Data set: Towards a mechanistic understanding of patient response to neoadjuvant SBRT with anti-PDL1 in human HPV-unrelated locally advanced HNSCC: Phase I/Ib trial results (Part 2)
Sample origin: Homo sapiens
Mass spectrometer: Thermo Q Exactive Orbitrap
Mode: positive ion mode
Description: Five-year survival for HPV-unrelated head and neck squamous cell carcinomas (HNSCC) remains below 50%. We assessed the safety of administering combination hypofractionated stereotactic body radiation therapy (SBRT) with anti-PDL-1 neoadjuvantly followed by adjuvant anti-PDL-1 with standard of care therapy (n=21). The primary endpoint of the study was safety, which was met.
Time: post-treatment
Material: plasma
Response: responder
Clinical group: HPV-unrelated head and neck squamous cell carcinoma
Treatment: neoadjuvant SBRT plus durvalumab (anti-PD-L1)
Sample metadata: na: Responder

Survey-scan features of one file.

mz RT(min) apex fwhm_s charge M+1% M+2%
210.061 0.87 7.3e7 3 1 7 1
193.034 0.87 1.6e7 3 1 7 1
441.978 0.87 7.6e6 4 - - -
139.003 0.87 5.9e6 3 1 6 -
440.980 0.87 5.2e6 4 - - -
437.972 0.87 4.1e6 5 1 41 5
407.043 0.87 3.4e6 3 1 13 4
157.013 0.87 2.1e6 3 1 6 -
442.976 0.87 2.0e6 4 1 22 12
409.019 0.87 1.3e6 4 1 15 -
150.058 0.87 1.3e6 2 - - -
111.008 0.87 1.2e6 3 - - -
634.005 0.87 8.9e5 3 1 42 12
402.087 0.87 6.9e5 2 1 13 -
633.007 0.87 6.3e5 3 - - -
175.024 0.87 9.7e6 3 1 6 1
129.018 0.87 8.9e6 3 1 5 1
147.029 0.87 8.7e6 3 1 5 1
293.097 0.87 2.3e6 4 1 13 -
182.081 0.88 3.0e6 3 1 9 -
136.076 0.88 1.0e6 6 1 7 -
165.055 0.88 6.3e5 3 - - -
290.978 0.90 3.9e6 12 1 5 -
289.980 0.90 2.2e6 16 - - -
428.977 0.90 9.7e5 5 1 19 -
287.980 0.90 9.4e5 14 1 9 -
332.004 0.90 8.0e5 14 - - -
291.975 0.90 7.4e5 16 - - -
745.871 0.90 1.6e6 5 1 21 4
132.102 0.95 5.8e6 12 1 6 -
125.107 0.95 6.8e5 4 1 7 -
242.982 1.00 2.3e6 24 - - -
99.512 1.03 2.4e6 53 - - -
100.011 1.06 4.1e6 54 - - -
82.065 1.10 1.1e6 23 - - -
131.534 1.11 8.4e5 4 - - -
126.972 1.11 7.4e5 49 - - -
80.049 1.14 2.8e6 25 - - -
102.091 1.16 2.1e6 22 1 5 -
175.955 1.16 1.5e6 39 - - -
85.076 1.16 6.0e5 37 - - -
140.986 1.20 3.0e6 21 - - -
143.040 1.20 6.8e5 42 - - -
116.962 1.21 1.7e6 52 - - -
115.964 1.21 1.1e6 53 - - -
100.510 1.23 1.0e6 51 - - -
141.959 1.26 7.1e5 50 - - -
144.957 1.26 1.5e6 50 - - -
174.957 1.26 8.8e5 48 - - -
98.512 1.28 1.2e6 52 - - -
140.986 1.35 2.5e6 3 - - -
162.967 1.35 1.1e6 48 - - -
158.961 1.35 6.8e5 38 - - -
134.972 1.35 6.4e5 50 - - -
139.982 1.41 1.5e6 26 - - -
113.964 1.45 1.2e6 50 - - -
100.076 1.48 7.2e5 19 - - -
102.091 1.48 1.7e6 15 1 5 -
166.086 1.53 3.0e6 8 1 9 -
120.081 1.53 1.4e6 11 1 8 -
614.776 1.59 1.1e6 11 1 11 -
631.803 1.59 2.0e7 10 1 12 1
636.758 1.59 8.1e5 16 1 16 -
360.967 1.59 7.5e5 9 1 13 -
505.906 1.60 1.3e6 12 1 12 -
87.080 1.64 2.7e6 16 1 5 -
105.091 1.64 1.2e6 12 1 5 -
86.096 1.67 8.2e5 6 - - -
102.128 1.69 1.2e6 3 1 5 -
144.982 1.72 7.2e7 2 1 4 46
185.983 1.72 6.8e6 50 1 4 1
139.988 1.72 6.4e6 46 1 4 36
140.986 1.72 4.4e6 12 1 4 4
121.966 1.72 4.0e6 2 - - -
184.985 1.72 3.6e6 49 - - -
103.955 1.72 3.2e6 2 - - -
182.985 1.72 1.9e6 46 1 6 -
123.964 1.72 1.8e6 2 - - -
105.954 1.72 1.4e6 2 - - -
186.981 1.72 1.3e6 49 1 5 13
149.023 1.72 1.2e6 61 1 8 -
232.154 1.72 1.2e6 2 - - -
189.980 1.72 1.1e6 2 - - -
167.999 1.72 8.8e5 17 - - -
153.139 1.72 8.3e5 2 - - -
195.993 1.72 7.4e5 48 - - -
223.988 1.72 7.3e5 12 - - -
434.217 1.72 6.0e5 1 - - -
135.102 1.73 2.3e6 2 1 6 29
185.128 1.73 2.0e6 2 1 9 4
157.084 1.73 2.0e6 2 1 7 4
152.128 1.73 1.4e6 2 - - -
117.091 1.73 1.2e6 2 - - -
239.149 1.73 1.0e6 1 - - -
785.903 1.73 8.8e5 1 - - -
172.133 1.73 5.5e7 1 1 9 -
188.070 1.73 3.5e7 1 1 12 -
205.097 1.73 3.1e7 1 1 12 -
181.072 1.73 1.1e7 1 1 7 -
154.123 1.73 6.5e6 1 1 8 -
378.139 1.73 3.7e6 1 1 17 -
146.060 1.73 1.4e6 1 - - -
163.133 1.73 1.4e6 61 1 9 -
185.081 1.73 1.3e6 1 - - -
216.981 1.73 1.2e6 5 - - -
279.159 1.73 1.2e6 64 - - -
300.201 1.73 1.2e6 1 - - -
361.112 1.73 1.1e6 1 - - -
383.094 1.73 8.7e5 1 - - -
159.092 1.73 8.6e5 1 - - -
144.081 1.73 8.4e5 1 - - -
149.060 1.73 7.2e5 2 - - -
245.009 1.74 4.2e6 2 1 8 -
244.011 1.74 2.9e6 2 - - -
285.038 1.74 1.8e6 1 - - -
209.138 1.74 1.3e6 2 - - -
286.035 1.74 1.3e6 2 - - -
344.228 1.74 1.3e6 2 - - -
242.011 1.74 1.2e6 2 - - -
237.073 1.74 1.0e6 1 - - -
129.055 1.74 1.0e6 2 - - -
246.006 1.74 9.8e5 2 - - -
169.047 1.74 8.5e5 2 - - -
101.060 1.74 8.1e5 2 - - -
147.065 1.74 7.6e5 1 - - -
111.044 1.74 7.2e5 2 - - -
169.086 1.74 7.0e5 2 - - -
350.040 1.74 6.5e5 1 - - -
123.080 1.74 6.4e5 2 - - -
287.033 1.74 6.3e5 1 - - -
247.144 1.74 1.6e7 1 1 14 -
246.170 1.74 9.9e5 1 - - -
388.254 1.74 8.9e5 2 - - -
227.175 1.74 7.1e5 1 - - -
432.280 1.75 5.9e5 1 - - -
80.049 1.76 4.6e6 17 - - -
240.144 1.76 8.5e5 2 - - -
82.065 1.76 2.1e6 8 - - -
270.191 1.76 1.5e6 1 - - -
253.164 1.76 1.2e6 2 1 14 -
223.154 1.76 6.3e5 1 - - -
195.087 1.77 1.1e7 2 1 8 -
265.118 1.77 4.1e6 2 1 15 -
284.170 1.77 2.3e6 2 1 11 -
297.190 1.77 8.9e5 2 - - -
392.154 1.77 6.9e5 2 - - -
314.217 1.77 5.5e6 2 1 12 -
129.102 1.77 1.2e6 1 - - -
267.180 1.77 7.0e5 1 - - -
358.243 1.78 8.0e6 2 1 17 -
222.133 1.78 5.1e6 2 1 10 -
328.196 1.78 3.4e6 2 1 14 -
111.044 1.78 2.5e6 2 - - -
187.096 1.78 1.5e8 2 1 10 1
227.089 1.78 3.0e7 2 1 9 1
205.107 1.78 2.8e7 2 1 10 -
402.269 1.78 6.8e6 2 1 16 -
129.055 1.78 3.9e6 2 - - -
466.124 1.78 3.4e6 2 1 34 8
372.222 1.78 2.9e6 2 1 16 -
465.126 1.78 2.8e6 2 - - -
101.060 1.78 2.6e6 2 - - -
147.065 1.78 1.4e6 2 - - -
431.188 1.78 1.0e6 2 1 19 -
463.125 1.78 9.7e5 2 - - -
83.049 1.78 8.6e5 2 - - -
169.086 1.78 7.4e5 2 - - -
446.295 1.79 5.6e6 2 1 20 -
490.321 1.79 3.9e6 2 1 22 -
303.050 1.79 3.6e6 2 - - -
302.053 1.79 3.1e6 2 - - -
416.248 1.79 2.5e6 2 1 17 -
139.075 1.79 2.2e6 2 1 8 -
304.047 1.79 9.3e5 3 - - -
300.053 1.79 8.6e5 2 - - -
300.029 1.79 6.5e5 2 - - -
84.081 1.79 5.0e7 6 1 6 -
286.201 1.79 3.7e6 2 1 13 -
534.347 1.79 2.6e6 1 1 27 -
460.274 1.79 1.9e6 2 1 24 -
218.211 1.79 1.6e6 1 - - -
578.374 1.79 1.5e6 2 1 33 -
504.300 1.79 1.3e6 2 1 26 -
135.084 1.79 1.3e6 3 - - -
430.170 1.80 1.1e7 2 1 20 3
416.191 1.80 5.2e6 2 1 21 -
622.400 1.80 9.6e5 1 - - -
548.327 1.80 8.6e5 1 - - -
363.143 1.80 6.7e5 1 - - -
435.125 1.80 6.3e5 2 - - -
216.981 1.80 1.0e6 4 - - -
395.133 1.80 8.3e5 2 1 19 -
258.185 1.81 8.2e6 2 1 17 -
239.091 1.81 1.8e6 2 - - -
310.201 1.81 1.7e6 2 1 17 -
226.012 1.81 7.4e5 4 - - -
227.010 1.81 6.5e5 4 - - -
114.091 1.81 4.4e7 2 1 7 -
272.200 1.81 1.5e7 2 1 18 2
111.519 1.81 1.3e7 5 1 3 -
157.988 1.81 4.7e6 4 1 4 -
185.983 1.81 4.4e6 4 1 4 -
110.020 1.81 4.0e6 4 - - -
184.985 1.81 2.3e6 3 - - -
325.171 1.81 1.1e6 1 1 23 -
186.981 1.81 9.5e5 3 - - -
91.006 1.81 9.5e5 8 - - -
155.118 1.81 7.9e5 1 - - -
221.078 1.82 3.8e6 2 1 10 -
154.990 1.82 2.9e6 4 1 3 -
199.015 1.82 2.6e6 4 1 7 -
181.014 1.82 1.8e6 4 1 7 37
288.216 1.82 1.2e6 1 1 16 -
288.195 1.82 1.0e6 1 1 17 -
199.096 1.82 6.5e5 2 - - -
111.020 1.83 1.2e7 9 1 9 5
245.138 1.83 6.1e6 2 1 12 -
112.018 1.83 4.8e6 8 - - -
156.991 1.83 3.2e6 4 1 4 41
90.507 1.83 7.1e5 4 - - -
285.130 1.83 5.4e6 2 1 13 -
263.148 1.83 3.0e6 2 1 12 -
280.175 1.83 9.7e5 2 1 14 -
131.534 1.84 2.8e6 4 - - -
235.057 1.84 6.9e5 2 - - -
128.107 1.84 7.5e6 1 1 7 -
213.196 1.84 2.1e6 2 1 14 -
177.091 1.84 1.4e6 1 - - -
246.242 1.84 1.3e6 2 - - -
314.232 1.85 1.3e6 2 1 20 -
332.078 1.85 1.2e6 2 - - -
215.128 1.85 2.0e8 2 1 12 1
233.138 1.85 1.6e8 2 1 12 1
255.120 1.85 9.8e7 2 1 12 1
250.165 1.85 3.3e7 2 1 12 1
197.117 1.85 1.1e7 2 1 11 -
522.187 1.85 7.4e6 2 1 42 9
111.044 1.85 7.1e6 2 1 5 -
179.107 1.85 1.6e6 2 1 12 -
585.270 1.85 9.4e5 2 1 38 -
69.070 1.85 8.4e5 2 - - -
328.061 1.85 7.5e5 2 1 19 -
513.247 1.85 7.0e5 2 1 22 -
129.055 1.86 1.6e7 2 1 5 -
147.065 1.86 1.2e7 2 1 7 -
101.060 1.86 9.4e6 2 1 4 -
487.251 1.86 7.5e6 2 1 25 5
521.188 1.86 6.2e6 2 - - -
256.154 1.86 2.8e6 2 1 15 -
519.188 1.86 2.5e6 2 1 25 -
239.146 1.86 1.7e6 2 1 14 -
105.091 1.86 1.3e6 2 1 6 -
271.094 1.86 1.0e6 2 - - -
84.057 1.86 9.7e5 5 - - -
465.269 1.86 8.3e5 2 - - -
83.060 1.86 1.2e8 12 1 5 -
350.181 1.86 3.4e7 2 1 16 2
187.096 1.86 2.2e7 2 1 8 -
355.136 1.86 1.4e7 2 1 18 3
333.154 1.86 7.9e6 2 1 17 -
331.082 1.86 4.2e6 2 - - -
330.084 1.86 3.9e6 3 - - -
524.370 1.86 3.8e6 7 1 30 5
328.084 1.86 1.1e6 2 - - -
114.073 1.86 8.0e5 6 - - -
153.091 1.86 8.0e5 2 - - -
622.203 1.86 7.6e5 1 1 53 -
186.558 1.86 6.9e5 3 2 19 -
205.107 1.86 6.7e5 2 - - -
315.143 1.86 6.7e5 2 - - -
621.205 1.86 6.6e5 1 - - -
285.037 1.86 6.4e5 3 - - -
194.117 1.87 4.2e6 2 1 12 -
316.248 1.87 1.7e6 2 1 18 -
132.531 1.87 1.2e6 4 - - -
176.107 1.87 7.3e5 2 1 14 -
109.522 1.87 6.0e5 3 - - -
253.119 1.88 1.5e7 2 1 10 -
167.047 1.88 3.1e6 2 1 6 -
370.149 1.88 1.9e6 2 1 21 -
275.101 1.88 1.3e6 2 1 10 -
91.006 1.88 7.2e5 2 - - -
229.143 1.89 9.3e5 1 1 12 -
216.981 1.89 7.5e5 4 - - -
254.138 1.89 3.0e7 2 1 13 1
335.055 1.89 1.7e6 2 - - -
219.101 1.89 1.6e6 2 1 13 -
191.106 1.89 1.4e6 2 1 15 -
334.058 1.89 1.4e6 2 - - -
259.094 1.89 1.2e6 2 1 12 -
163.133 1.89 1.1e6 3 1 8 -
408.222 1.90 1.8e7 2 1 19 3
413.177 1.90 1.0e7 2 1 18 3
273.169 1.90 1.1e6 2 1 13 -
245.138 1.90 6.7e5 2 1 16 8
436.253 1.90 6.0e5 2 1 25 -
373.185 1.91 6.9e6 2 1 20 3
274.273 1.91 4.2e6 1 1 19 -
241.227 1.91 2.2e6 2 1 11 -
391.196 1.91 1.8e6 2 1 16 -
97.076 1.91 1.0e6 10 - - -
240.159 1.91 2.5e6 2 1 14 -
205.122 1.91 2.0e6 2 1 12 -
159.117 1.91 6.3e5 2 - - -
378.212 1.92 5.7e7 2 1 19 3
383.167 1.92 1.9e7 2 1 18 3
418.102 1.92 1.8e6 2 1 28 7
417.105 1.92 1.5e6 2 - - -
147.977 1.92 6.5e5 7 - - -
361.185 1.92 4.6e7 2 1 19 3
215.128 1.92 2.2e7 2 1 12 1
343.175 1.92 8.3e6 2 1 17 2
743.345 1.92 1.1e6 2 1 41 10
738.389 1.92 8.1e5 1 1 40 -
406.243 1.92 6.8e5 2 1 23 -
84.057 1.94 8.4e5 5 - - -
144.982 1.94 2.5e8 7 1 4 45
496.339 1.94 3.9e7 4 1 26 5
103.955 1.94 9.0e6 7 1 2 42
145.979 1.94 1.5e6 7 - - -
297.645 1.94 1.1e6 2 2 31 -
518.321 1.94 8.7e5 2 1 26 -
536.269 1.94 7.8e5 2 1 32 -
230.247 1.94 7.3e5 2 1 15 -
436.253 1.95 2.0e7 2 1 22 3
401.216 1.95 1.0e7 2 1 24 4
441.209 1.95 7.3e6 2 1 21 4
169.086 1.95 1.3e6 2 1 7 -
464.285 1.95 8.9e5 2 - - -
419.227 1.96 3.9e6 2 1 21 3
758.569 1.97 2.5e6 7 1 47 -
703.574 1.97 1.8e6 7 1 42 11
760.584 1.97 1.5e6 6 1 41 14
223.096 1.97 1.3e6 2 1 14 -
181.086 1.97 1.2e6 2 1 9 -
275.185 1.97 8.8e5 1 1 13 -
257.174 1.97 8.3e5 1 1 21 -
522.355 1.99 4.3e6 2 1 29 -
564.301 1.99 3.6e6 1 1 26 6
569.256 1.99 1.3e6 1 1 27 5
547.274 1.99 9.5e5 1 1 30 -
464.285 2.01 1.3e6 1 1 23 -
447.258 2.01 8.9e5 1 1 26 4
469.240 2.01 6.8e5 1 1 25 -
194.117 2.03 1.9e6 2 1 11 -
592.332 2.04 1.3e6 1 1 30 7
144.982 2.32 1.1e8 16 1 4 46
103.955 2.32 4.4e6 10 - - -
105.953 2.32 1.9e6 15 1 2 -
145.979 2.32 7.1e5 18 - - -
144.982 3.74 1.6e7 3 1 4 45
105.042 3.75 1.2e6 3 1 4 -
90.507 3.78 1.1e6 2 - - -
111.039 3.79 1.1e6 3 - - -
94.045 3.80 2.8e6 3 - - -
115.516 3.80 9.6e5 2 - - -
123.040 3.80 9.5e5 4 - - -
89.008 3.80 9.2e5 3 - - -
98.014 3.80 9.2e5 20 - - -
102.535 3.80 7.7e5 3 - - -
139.988 3.80 4.8e7 13 - - -
114.017 3.80 1.9e7 3 - - -
207.017 3.80 1.1e7 6 - - -
109.522 3.80 1.1e7 3 - - -
115.015 3.80 1.0e7 3 - - -
190.979 3.80 1.0e7 5 1 4 52
102.034 3.80 9.6e6 3 - - -
205.017 3.80 9.4e6 3 1 7 -
116.015 3.80 6.7e6 3 - - -
223.988 3.80 5.5e6 6 1 3 4
213.011 3.80 5.1e6 3 1 6 50
93.504 3.80 5.0e6 3 - - -
171.985 3.80 4.8e6 3 1 4 56
153.993 3.80 4.0e6 5 - - -
209.013 3.80 3.9e6 5 1 7 14
194.975 3.80 3.4e6 5 1 5 -
163.990 3.80 3.2e6 3 1 6 28
103.507 3.80 3.2e6 3 - - -
162.984 3.80 2.9e6 4 - - -
130.522 3.80 2.8e6 6 - - -
94.502 3.80 2.7e6 3 - - -
139.018 3.80 2.6e6 3 - - -
180.950 3.80 2.5e6 5 - - -
122.547 3.80 2.3e6 3 - - -
181.988 3.80 2.1e6 3 - - -
149.988 3.80 2.1e6 5 - - -
167.013 3.80 1.9e6 5 - - -
104.507 3.80 1.8e6 4 - - -
140.951 3.80 1.7e6 5 - - -
758.569 3.80 1.7e6 3 1 48 -
520.339 3.80 1.6e6 3 1 29 -
217.007 3.80 1.6e6 3 1 8 -
175.980 3.80 1.6e6 3 - - -
114.519 3.80 1.5e6 2 - - -
95.502 3.80 1.5e6 4 - - -
164.981 3.80 1.5e6 5 - - -
524.370 3.80 1.4e6 4 1 30 -
124.956 3.80 1.3e6 7 - - -
178.991 3.80 1.3e6 21 - - -
221.977 3.80 1.2e6 5 - - -
